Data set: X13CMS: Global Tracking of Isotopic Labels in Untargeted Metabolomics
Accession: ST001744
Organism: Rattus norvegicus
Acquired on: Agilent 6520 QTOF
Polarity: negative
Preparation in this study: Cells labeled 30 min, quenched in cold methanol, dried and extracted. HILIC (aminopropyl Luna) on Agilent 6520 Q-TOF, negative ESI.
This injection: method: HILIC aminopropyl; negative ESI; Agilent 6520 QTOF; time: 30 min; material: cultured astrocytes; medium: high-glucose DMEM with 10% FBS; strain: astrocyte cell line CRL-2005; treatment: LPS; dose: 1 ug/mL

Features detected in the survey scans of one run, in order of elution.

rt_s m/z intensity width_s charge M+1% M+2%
956 1114.009 5.5e3 104 - - -
956 1348.996 3.3e3 112 - - -
956 1254.989 3.3e3 111 - - -
956 1306.496 3.0e3 63 - - -
956 1014.516 2.9e3 50 - - -
956 973.514 2.9e3 51 - - -
956 1494.010 2.8e3 61 - - -
956 1172.471 2.6e3 10 - - -
956 1295.475 2.5e3 18 2 127 -
957 990.020 1.3e4 92 - - -
957 879.527 7.1e3 90 - - -
957 1059.989 7.0e3 139 - - -
957 1183.993 6.9e3 128 - - -
957 1020.990 6.5e3 166 - - -
957 1032.521 4.5e3 110 1 54 -
957 1137.011 3.9e3 75 - - -
957 1400.001 3.4e3 102 - - -
957 1336.993 3.0e3 71 - - -
957 1227.007 2.9e3 55 1 91 -
957 921.521 2.8e3 10 - - -
957 1055.517 2.7e3 48 - - -
957 1348.468 2.5e3 15 - - -
957 898.001 2.4e3 10 - - -
958 937.991 9.2e3 166 - - -
958 961.530 7.9e3 84 - - -
958 1073.521 4.0e3 89 2 77 -
958 1290.019 3.9e3 72 - - -
958 1045.024 3.6e3 36 - - -
958 1377.986 3.0e3 106 - - -
958 173.052 2.8e3 13 - - -
958 1371.524 2.8e3 22 2 110 -
959 1002.531 7.2e3 80 1 36 -
959 1223.987 5.0e3 137 - - -
959 1238.013 3.3e3 45 - - -
959 281.246 3.0e3 22 - - -
959 814.486 2.9e3 159 - - -
959 1404.981 2.9e3 109 - - -
959 1454.010 2.6e3 12 - - -
959 1319.517 2.5e3 8 - - -
960 1113.012 8.3e3 93 - - -
960 1060.494 4.4e3 138 - - -
960 978.492 4.4e3 142 2 136 -
960 1184.997 4.4e3 129 - - -
960 1429.986 4.0e3 125 - - -
960 1260.008 3.1e3 66 - - -
960 992.027 3.0e3 71 - - -
960 638.012 2.6e3 8 - - -
961 1019.991 8.3e3 155 - - -
961 1102.994 5.2e3 151 - - -
961 800.032 3.1e3 10 - - -
961 1469.987 2.9e3 86 1 92 -
961 1255.993 2.7e3 32 - - -
961 1322.009 2.7e3 25 - - -
961 1459.993 2.6e3 24 - - -
962 826.507 5.1e3 123 - - -
962 797.514 4.6e3 11 - - -
962 1044.520 2.9e3 37 - - -
962 1394.986 2.9e3 99 - - -
962 1464.997 2.9e3 23 - - -
962 1523.997 2.6e3 53 - - -
962 1141.989 5.7e3 139 - - -
962 1330.012 4.5e3 98 - - -
962 1417.978 3.3e3 126 - - -
962 1318.510 3.0e3 61 2 124 -
962 1336.465 3.0e3 20 - - -
962 962.520 2.9e3 59 - - -
962 1404.003 2.6e3 8 - - -
962 1498.983 2.5e3 6 - - -
963 799.037 7.1e3 129 - - -
963 1061.503 4.7e3 126 - - -
963 1155.523 3.3e3 66 - - -
963 703.003 3.0e3 9 - - -
963 1075.515 2.9e3 38 - - -
963 786.517 2.5e3 20 - - -
964 1073.013 6.3e3 99 - - -
964 1388.985 3.4e3 114 1 71 -
964 1237.523 3.0e3 18 - - -
964 1199.990 2.8e3 42 - - -
965 909.519 4.5e3 117 - - -
965 1428.995 3.9e3 85 - - -
965 1359.997 3.6e3 87 - - -
965 495.170 3.4e3 88 - - -
965 882.030 3.2e3 22 - - -
965 1307.998 2.8e3 30 - - -
965 1418.992 2.7e3 19 - - -
965 1200.970 2.5e3 10 - - -
966 1430.996 3.0e3 57 - - -
966 1074.513 2.9e3 57 - - -
966 1115.022 2.7e3 34 - - -
966 1211.005 2.7e3 14 - - -
966 1366.989 2.7e3 26 - - -
967 1236.012 5.9e3 99 - - -
967 1171.976 4.0e3 155 - - -
967 1484.006 2.7e3 9 - - -
967 1273.001 2.7e3 45 - - -
967 1282.986 2.6e3 10 - - -
968 225.023 5.5e3 188 - - -
968 858.048 5.1e3 32 - - -
968 868.519 4.0e3 118 - - -
968 797.519 3.5e3 6 - - -
968 1309.003 2.8e3 54 - - -
968 1268.998 2.8e3 71 - - -
968 1320.006 2.7e3 39 1 94 -
968 1187.999 2.7e3 21 - - -
969 977.988 7.2e3 151 - - -
969 1060.990 6.0e3 140 - - -
969 1293.983 4.1e3 136 - - -
969 1184.502 3.5e3 125 - - -
969 1213.487 2.9e3 114 - - -
970 1305.985 4.6e3 131 - - -
970 1156.015 2.8e3 52 - - -
970 554.035 2.7e3 65 - - -
970 1330.513 2.6e3 7 - - -
971 1211.986 4.0e3 135 - - -
971 1511.993 3.0e3 61 1 83 -
971 910.030 2.9e3 68 - - -
971 1293.005 2.8e3 73 - - -
971 1372.012 2.7e3 25 - - -
971 281.248 2.5e3 11 - - -
972 881.033 5.4e3 114 - - -
972 938.502 4.4e3 139 - - -
972 1170.977 3.4e3 135 - - -
972 1457.991 3.2e3 66 1 91 -
972 773.485 2.4e3 18 - - -
973 896.986 5.8e3 158 - - -
973 1266.996 4.0e3 124 - - -
973 1102.504 3.9e3 117 1 64 -
973 1150.000 2.6e3 22 - - -
974 744.503 2.9e3 63 - - -
974 1499.988 2.9e3 73 - - -
974 1482.999 2.6e3 8 - - -
974 1062.505 2.6e3 35 - - -
974 1228.006 2.5e3 19 - - -
975 1033.026 2.7e3 52 - - -
975 951.029 2.6e3 44 - - -
975 1106.001 2.5e3 16 - - -
976 1143.506 3.5e3 104 - - -
976 1045.024 3.1e3 25 - - -
976 1296.996 2.8e3 8 - - -
976 1269.999 2.7e3 6 - - -
976 1239.010 2.6e3 20 - - -
977 212.059 3.9e3 26 - - -
977 718.036 3.0e3 99 - - -
977 1254.485 2.9e3 21 - - -
977 1325.992 2.7e3 8 - - -
977 1418.994 2.5e3 6 - - -
977 1033.516 2.5e3 19 - - -
978 826.031 1.3e4 100 - - -
978 1020.502 4.1e3 143 - - -
978 1242.977 2.8e3 66 - - -
978 1128.028 2.7e3 30 - - -
978 952.513 2.7e3 43 - - -
979 1129.984 4.0e3 154 - - -
979 1281.978 3.2e3 131 - - -
979 881.520 2.9e3 62 - - -
979 951.511 2.8e3 60 - - -
980 1225.504 3.5e3 110 - - -
980 422.935 3.0e3 13 - - -
980 922.522 2.8e3 46 - - -
980 583.064 2.5e3 16 - - -
980 802.975 2.4e3 7 - - -
981 827.519 3.4e3 106 - - -
981 964.025 3.3e3 72 - - -
981 1279.994 3.0e3 103 - - -
981 1045.524 2.9e3 52 - - -
981 1307.503 2.7e3 30 - - -
981 458.065 2.5e3 18 - - -
981 1350.000 2.5e3 27 - - -
982 130.052 5.3e3 92 - - -
982 1308.994 2.7e3 24 1 93 -
982 419.060 2.6e3 8 - - -
982 1364.975 2.5e3 26 - - -
983 1047.982 4.4e3 147 - - -
983 979.503 4.3e3 130 - - -
983 1331.006 3.1e3 74 - - -
983 1273.001 2.7e3 10 - - -
983 1033.510 2.7e3 26 - - -
983 540.068 2.6e3 27 - - -
984 910.510 2.4e3 16 - - -
985 499.053 4.1e3 83 - - -
985 1323.974 2.9e3 74 - - -
985 36.967 2.9e3 6 - - -
985 1342.000 2.4e3 9 - - -
986 963.521 3.0e3 26 - - -
986 1004.523 3.0e3 60 - - -
986 747.067 2.7e3 21 - - -
986 783.037 2.5e3 12 - - -
987 252.045 9.1e3 78 - - -
987 1268.007 2.7e3 47 - - -
987 1104.021 2.7e3 84 - - -
987 1036.966 2.6e3 7 - - -
988 992.511 3.0e3 39 1 88 -
988 1116.516 2.7e3 23 - - -
988 1322.003 2.5e3 13 - - -
989 173.053 4.0e3 42 - - -
989 882.027 3.3e3 58 - - -
989 1366.976 2.6e3 23 - - -
989 1086.522 2.5e3 24 - - -
989 980.503 2.4e3 18 - - -
989 828.039 2.4e3 6 - - -
990 212.058 4.3e3 42 - - -
990 1363.982 2.5e3 35 - - -
990 1351.980 2.5e3 10 - - -
991 91.051 3.7e3 46 - - -
991 145.999 3.5e3 43 - - -
991 419.059 2.8e3 4 - - -
991 665.066 2.7e3 17 - - -
991 1271.988 2.6e3 27 - - -
991 1216.989 2.4e3 5 - - -
992 720.009 4.7e3 58 - - -
992 1294.976 3.9e3 144 - - -
992 340.932 3.3e3 37 - - -
992 1046.027 3.3e3 81 - - -
992 392.005 3.0e3 22 - - -
992 1307.985 2.8e3 59 - - -
993 1269.987 2.7e3 53 - - -
993 1256.989 2.5e3 35 - - -
993 801.997 4.3e3 95 - - -
993 556.011 3.6e3 31 - - -
993 1240.012 2.7e3 10 - - -
993 211.062 2.6e3 7 - - -
993 1445.981 2.6e3 8 - - -
993 1457.983 2.6e3 11 - - -
994 413.168 7.5e3 86 - - -
994 474.008 3.2e3 30 - - -
994 1265.493 2.8e3 23 - - -
994 1105.997 2.6e3 29 - - -
994 911.513 2.6e3 9 - - -
994 1296.988 2.6e3 36 - - -
995 638.013 4.1e3 47 - - -
995 786.022 3.4e3 8 - - -
995 1090.985 3.1e3 119 - - -
995 1045.010 2.8e3 34 - - -
995 941.025 2.5e3 8 - - -
995 1339.980 2.5e3 23 - - -
997 1167.007 2.9e3 22 - - -
997 1440.984 2.8e3 22 - - -
997 1284.983 2.7e3 62 - - -
997 1021.504 2.7e3 58 - - -
998 939.503 2.7e3 22 - - -
998 1259.998 2.7e3 10 - - -
999 1334.975 3.0e3 131 - - -
999 800.029 3.0e3 8 - - -
999 1257.987 2.8e3 110 - - -
999 858.498 2.6e3 11 - - -
999 721.990 2.6e3 69 - - -
999 1351.984 2.4e3 7 - - -
999 1187.986 2.4e3 8 - - -
1000 897.502 4.3e3 145 - - -
1000 586.969 4.0e3 34 - - -
1000 1227.000 2.7e3 13 1 88 -
1000 1023.015 2.6e3 37 - - -
1000 1186.012 2.5e3 10 - - -
1001 1049.986 3.9e3 159 - - -
1001 1063.504 2.8e3 36 - - -
1001 1295.478 2.8e3 50 - - -
1001 1446.969 2.4e3 10 - - -
1002 1090.484 3.6e3 144 - - -
1002 1411.994 2.7e3 20 - - -
1002 1245.982 2.6e3 38 - - -
1002 1187.001 2.6e3 11 - - -
1002 1144.003 2.5e3 28 - - -
1003 1183.491 2.8e3 30 - - -
1003 1231.989 2.7e3 32 - - -
1003 1218.986 2.7e3 23 - - -
1003 755.078 2.6e3 16 - - -
1003 1441.982 2.5e3 35 - - -
1004 504.970 4.4e3 14 - - -
1004 786.010 3.2e3 22 - - -
1004 1024.004 2.6e3 46 - - -
1005 980.003 3.6e3 111 - - -
1005 940.503 3.2e3 50 - - -
1005 1225.994 2.9e3 102 - - -
1005 1104.504 2.7e3 41 - - -
1005 1108.011 2.6e3 15 - - -
1005 880.513 2.4e3 14 - - -
1006 1172.484 3.1e3 97 - - -
1006 1022.501 2.9e3 56 - - -
1006 1237.999 2.5e3 11 - - -
1006 927.490 2.5e3 21 - - -
1006 1091.493 2.4e3 16 - - -
1007 921.006 3.3e3 46 - - -
1007 1062.000 3.1e3 109 - - -
1007 1155.516 2.6e3 7 - - -
1008 1351.972 2.6e3 26 - - -
1008 1313.985 2.4e3 15 - - -
1008 1341.991 2.4e3 21 - - -
1008 586.961 4.5e3 9 - - -
1008 827.002 4.0e3 58 - - -
1008 1213.986 3.5e3 137 - - -
1008 800.028 2.7e3 23 - - -
1008 1307.497 2.6e3 22 - - -
1008 860.018 2.5e3 33 - - -
1009 940.041 4.4e3 99 - - -
1009 449.057 3.9e3 61 - - -
1009 1049.484 3.2e3 136 1 79 -
1009 1131.489 2.9e3 99 - - -
1009 1416.979 2.4e3 14 - - -
1009 1418.975 2.4e3 24 - - -
1010 699.024 3.6e3 74 - - -
1010 909.525 3.5e3 11 - - -
1010 591.050 3.0e3 38 - - -
1010 1243.984 2.9e3 48 - - -
1010 1325.977 2.6e3 25 - - -
1011 858.055 7.1e3 78 - - -
1011 1266.493 3.1e3 21 - - -
1011 281.246 3.0e3 71 - - -
1011 1200.972 2.8e3 38 - - -
1011 1214.994 2.4e3 8 - - -
1012 590.077 8.8e3 83 - - -
1012 427.016 7.9e3 12 - - -
1012 834.008 4.2e3 62 - - -
1012 812.032 3.1e3 40 - - -
1012 1428.974 2.7e3 23 - - -
1013 836.080 8.3e3 89 1 37 -
1013 427.068 4.2e3 12 - - -
1013 998.003 3.3e3 54 - - -
1013 673.079 3.2e3 44 - - -
1013 963.012 3.0e3 24 - - -
1013 1154.506 2.7e3 15 - - -
1013 1189.988 2.5e3 12 - - -
1014 754.078 7.6e3 84 - - -
1014 202.048 3.8e3 49 - - -
1014 815.505 3.5e3 104 - - -
1014 1073.513 2.9e3 20 - - -
1014 1270.964 2.5e3 24 - - -
1015 752.011 4.5e3 72 - - -
1015 506.009 3.2e3 45 - - -
1015 1323.967 2.8e3 33 - - -
1015 1286.973 2.5e3 21 - - -
1015 815.996 2.5e3 8 - - -
1016 508.075 9.4e3 72 - - -
1016 345.067 3.9e3 29 - - -
1016 926.488 3.4e3 72 - - -
1016 918.052 3.1e3 40 - - -
1016 1079.989 3.1e3 59 - - -
1016 535.022 3.0e3 42 - - -
1016 1063.501 2.7e3 31 - - -
1016 803.487 2.7e3 26 - - -
1016 863.020 2.6e3 36 - - -
1017 1051.487 2.7e3 42 - - -
1017 1254.485 2.7e3 25 - - -
1018 284.049 1.1e4 75 - - -
1018 672.078 1.0e4 84 - - -
1018 353.146 9.5e3 89 - - -
1018 1008.483 3.3e3 118 - - -
1018 424.009 2.7e3 19 - - -
1018 1370.990 2.7e3 8 - - -
1018 972.982 2.5e3 11 - - -
1019 856.503 4.2e3 134 - - -
1019 1022.032 3.5e3 91 - - -
1019 981.502 2.9e3 64 - - -
1019 402.029 2.6e3 21 - - -
1019 1054.988 2.6e3 15 - - -
1020 435.149 6.8e3 78 - - -
1020 1026.017 4.0e3 107 - - -
1020 1358.972 2.9e3 26 - - -
1020 887.484 2.7e3 24 - - -
1020 1161.991 2.5e3 26 - - -
1020 1143.981 2.5e3 21 - - -
1020 1311.960 2.5e3 15 - - -
1020 1216.968 2.4e3 10 - - -
1021 588.009 3.7e3 53 - - -
1021 897.997 3.2e3 78 - - -
1021 756.989 2.7e3 52 - - -
1021 1407.974 2.5e3 16 - - -
1021 1363.957 2.5e3 15 - - -
1021 1352.957 2.4e3 16 1 116 -
1022 617.024 3.7e3 65 - - -
1022 928.484 2.8e3 31 - - -
1022 730.032 2.5e3 19 - - -
1022 1166.993 2.4e3 20 - - -
1023 263.068 5.8e3 85 - - -
1023 613.059 4.6e3 89 - - -
1023 899.500 3.1e3 43 - - -
1023 1002.999 3.1e3 35 - - -
1023 1172.986 3.0e3 120 - - -
1023 1298.977 2.7e3 30 - - -
1023 1199.972 2.7e3 21 - - -
1023 1082.002 2.5e3 8 - - -
1023 1255.976 2.4e3 18 - - -
1023 238.025 4.2e3 52 - - -
1023 1131.991 3.6e3 121 - - -
1023 885.478 3.6e3 99 - - -
1023 208.007 3.2e3 31 - - -
1023 591.046 3.0e3 11 - - -
1023 1481.961 2.4e3 9 - - -
1024 916.007 3.8e3 37 - - -
1024 920.516 3.1e3 31 - - -
1024 1329.974 2.7e3 24 - - -
1025 670.009 4.7e3 81 - - -
1025 125.010 4.6e3 69 - - -
1026 862.023 8.2e3 133 - - -
1026 944.020 5.6e3 130 - - -
1026 1008.982 3.5e3 99 - - -
1026 785.998 3.2e3 27 - - -
1026 1092.487 2.7e3 29 - - -
1026 453.021 2.5e3 38 - - -
1027 991.508 2.9e3 14 - - -
1027 890.981 2.7e3 8 - - -
